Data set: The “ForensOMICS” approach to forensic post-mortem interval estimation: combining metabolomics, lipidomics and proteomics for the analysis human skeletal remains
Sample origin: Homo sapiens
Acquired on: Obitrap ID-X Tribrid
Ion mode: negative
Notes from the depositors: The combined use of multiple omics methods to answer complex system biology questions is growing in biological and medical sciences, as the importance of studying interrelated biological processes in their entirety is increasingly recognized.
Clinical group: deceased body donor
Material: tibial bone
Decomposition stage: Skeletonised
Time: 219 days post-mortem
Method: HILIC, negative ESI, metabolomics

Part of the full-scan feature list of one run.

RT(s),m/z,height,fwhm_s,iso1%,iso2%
122,381.230,6.1e4,6,-,-
122,509.099,5.7e4,5,-,-
122,522.081,5.2e4,5,55,-
122,725.385,4.8e4,5,-,-
122,912.501,3.3e4,7,-,-
122,395.315,3.2e4,17,-,-
122,1074.721,1.0e5,3,57,-
122,1040.737,4.6e4,4,-,-
122,375.255,3.9e4,8,-,-
122,575.068,3.6e4,6,-,-
122,695.458,3.5e4,7,-,-
122,688.386,2.7e4,6,-,-
123,630.369,1.4e5,8,27,-
123,1122.720,1.2e5,3,66,-
123,657.420,1.1e5,14,35,-
123,625.448,1.1e5,31,53,29
123,788.485,8.4e4,9,49,-
123,852.476,6.9e4,11,-,-
123,584.364,5.3e4,7,-,-
123,842.502,5.2e4,4,-,-
123,353.214,5.0e4,14,-,-
123,509.287,4.3e4,9,-,-
123,631.999,4.1e4,3,-,-
123,705.410,3.8e4,7,-,-
123,807.478,3.7e4,6,-,-
123,534.284,3.5e4,6,-,-
123,591.259,3.3e4,4,-,-
123,709.474,3.3e4,9,-,-
123,445.294,2.9e4,7,-,-
124,815.509,7.3e4,5,-,-
124,424.247,7.2e4,10,-,-
124,669.432,6.5e4,6,-,-
124,655.407,6.0e4,31,43,-
124,531.328,5.7e4,6,-,-
124,589.445,5.6e4,16,-,-
124,940.503,5.5e4,5,74,-
124,381.245,5.3e4,6,-,-
124,892.502,4.9e4,7,-,-
124,671.436,4.9e4,3,-,-
124,928.445,4.7e4,7,-,-
